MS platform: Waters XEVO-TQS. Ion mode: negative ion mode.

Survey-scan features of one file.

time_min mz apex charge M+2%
8.29 179.148 5.0e7 - -
8.29 521.253 4.5e7 - -
8.29 521.445 4.5e7 - -
8.29 521.318 4.5e7 - -
8.29 521.125 4.4e7 - -
8.29 520.997 4.4e7 - -
8.29 521.189 4.2e7 - -
8.29 521.510 3.9e7 - -
8.29 520.933 3.8e7 - -
8.29 520.869 3.8e7 - -
8.29 521.830 3.8e7 - -
8.29 521.894 3.6e7 - -
8.29 521.702 3.6e7 - -
8.29 179.276 3.5e7 - -
8.29 521.766 3.5e7 - -
8.29 180.813 3.3e7 - -
8.29 180.941 3.3e7 - -
8.29 521.574 3.2e7 - -
8.29 181.133 3.2e7 - -
8.29 521.638 3.2e7 - -
8.29 181.005 3.2e7 - -
8.29 180.685 3.0e7 - -
8.29 521.958 2.9e7 - -
8.29 180.557 2.9e7 - -
8.29 475.093 2.8e7 - -
8.29 520.805 2.5e7 - -
8.29 522.022 2.4e7 - -
8.29 180.429 2.4e7 - -
8.29 522.086 2.3e7 - -
8.29 169.479 2.1e7 - -
8.29 247.601 1.9e7 - -
8.29 522.150 1.8e7 - -
8.29 520.741 1.8e7 - -
8.29 179.404 1.8e7 - -
8.29 181.325 1.7e7 - -
8.29 522.342 1.4e7 - -
8.29 476.437 1.3e7 - -
8.33 168.966 7.2e7 - -
8.33 168.774 6.6e7 - -
8.33 178.956 6.3e7 - -
8.33 168.582 5.8e7 - -
8.33 179.020 5.4e7 - -
8.33 178.700 5.3e7 - -
8.33 178.572 4.7e7 - -
8.33 178.444 3.9e7 - -
8.33 181.069 3.4e7 - -
8.33 180.877 3.3e7 - -
8.33 181.197 3.0e7 - -
8.33 180.621 2.9e7 - -
8.33 180.493 2.7e7 - -
8.33 247.665 1.9e7 - -
8.33 247.537 1.8e7 - -
8.33 180.365 1.7e7 - -
8.33 248.113 1.5e7 - -
8.33 212.895 1.3e7 - -
8.36 169.094 7.1e7 - -
8.36 247.793 2.0e7 - -
8.36 247.729 1.9e7 - -
8.39 312.785 3.3e7 - -
8.39 312.721 3.1e7 - -
8.39 313.041 3.0e7 - -
8.39 313.233 2.9e7 - -
8.39 313.105 2.8e7 - -
8.39 312.977 2.7e7 - -
8.39 312.849 2.7e7 - -
8.39 312.913 2.7e7 - -
8.39 313.169 2.5e7 - -
8.39 313.297 2.4e7 - -
8.39 313.425 1.9e7 - -
8.39 313.489 1.8e7 - -
8.39 313.553 1.5e7 - -
8.43 247.409 1.3e7 - -
8.46 283.011 1.3e8 - -
8.46 282.947 1.3e8 - -
8.46 283.331 1.3e8 - -
8.46 282.883 1.3e8 - -
8.46 283.523 1.2e8 - -
8.46 282.819 1.2e8 - -
8.46 282.755 1.0e8 - -
8.46 459.215 8.9e7 - -
8.46 459.407 8.3e7 - -
8.46 459.471 7.9e7 - -
8.46 459.151 7.9e7 - -
8.46 283.651 7.7e7 - -
8.46 459.343 7.5e7 - -
8.46 459.087 7.4e7 - -
8.46 459.023 7.3e7 - -
8.46 459.279 7.0e7 - -
8.46 459.599 6.8e7 - -
8.46 458.895 6.6e7 - -
8.46 458.959 6.6e7 - -
8.46 283.715 6.5e7 - -
8.46 459.535 6.0e7 - -
8.46 458.830 5.7e7 - -
8.46 459.663 5.4e7 - -
8.46 282.691 5.1e7 - -
8.46 459.791 4.2e7 - -
8.46 459.727 4.1e7 - -
8.46 283.843 3.7e7 - -
8.46 283.971 3.2e7 - -
8.46 459.919 3.1e7 - -
8.46 460.495 2.4e7 - -
8.46 460.687 2.0e7 - -
8.46 460.751 1.6e7 - -
8.50 283.139 1.3e8 - -
8.50 283.203 1.3e8 - -
8.50 283.267 1.3e8 - -
8.50 283.075 1.3e8 - -
8.50 283.459 1.3e8 - -
8.50 283.395 1.3e8 - -
8.50 283.587 1.1e8 - -
8.50 458.766 3.8e7 - -
8.50 459.855 3.7e7 - -
8.50 460.175 2.8e7 - -
8.50 460.303 2.7e7 - -
8.50 459.983 2.7e7 - -
8.50 460.431 2.6e7 - -
8.50 460.047 2.6e7 - -
8.50 460.367 2.5e7 - -
8.50 460.239 2.4e7 - -
8.50 460.559 2.2e7 - -
8.50 460.623 2.1e7 - -
8.50 460.815 1.3e7 - -
8.56 458.702 3.0e7 - -
8.56 458.382 2.7e7 - -
8.56 458.318 2.5e7 - -
8.56 458.190 2.5e7 - -
8.56 458.510 2.4e7 - -
8.56 458.446 2.4e7 - -
8.56 458.254 2.4e7 - -
8.56 457.934 2.2e7 - -
8.56 458.062 2.1e7 - -
8.56 458.574 2.1e7 - -
8.56 458.638 2.0e7 - -
8.56 247.473 1.6e7 - -
8.56 457.806 1.5e7 - -
8.63 169.030 7.3e7 - -
8.63 169.158 7.0e7 - -
8.63 169.222 6.6e7 - -
8.63 168.710 6.4e7 - -
8.63 168.646 6.3e7 - -
8.63 168.518 4.7e7 - -
8.63 155.647 4.0e7 - -
8.63 155.839 3.9e7 - -
8.63 156.095 3.9e7 - -
8.63 62.275 3.8e7 - -
8.63 155.711 3.6e7 - -
8.63 155.518 3.6e7 - -
8.63 136.371 3.4e7 - -
8.63 155.454 3.3e7 - -
8.63 158.080 3.2e7 - -
8.63 158.016 3.1e7 - -
8.63 158.144 2.9e7 - -
8.63 224.869 1.4e7 - -
8.63 224.805 1.4e7 - -
8.67 169.351 5.1e7 - -
8.67 155.583 3.5e7 - -
8.67 832.005 3.4e7 - -
8.67 168.454 3.0e7 - -
8.67 179.340 2.4e7 - -
8.67 136.435 2.2e7 - -
8.67 135.218 1.8e7 - -
8.67 135.282 1.4e7 - -
8.67 146.873 1.3e7 - -
8.67 168.390 1.3e7 - -
8.70 155.775 3.7e7 - -
8.70 169.415 3.6e7 - -
8.70 157.824 3.2e7 - -
8.70 157.632 3.1e7 - -
8.70 158.208 2.8e7 - -
8.70 156.223 2.7e7 - -
8.70 135.154 2.4e7 - -
8.70 157.376 2.2e7 - -
8.70 833.030 1.8e7 - -
8.70 310.480 1.5e7 - -
8.70 340.702 1.4e7 - -
8.70 248.241 1.3e7 - -
8.70 845.705 1.3e7 - -
8.73 831.109 3.2e7 - -
8.73 313.361 1.7e7 - -
8.73 830.981 1.4e7 - -
8.73 313.425 1.4e7 - -
8.73 313.489 1.4e7 - -
8.73 848.906 1.4e7 - -
8.73 255.925 1.4e7 - -
8.80 310.608 3.7e7 - -
8.90 848.586 1.8e7 - -
8.90 845.577 1.3e7 - -
8.94 296.649 2.0e7 - -
8.94 848.522 1.9e7 - -
8.94 340.510 1.6e7 - -
8.94 338.589 1.2e7 - -
8.97 325.015 1.3e8 - -
8.97 311.248 1.2e8 - -
8.97 311.312 1.1e8 - -
8.97 311.376 1.0e8 - -
8.97 296.713 2.7e7 - -
8.97 312.081 2.6e7 - -
8.97 312.593 2.6e7 - -
8.97 312.465 2.4e7 - -
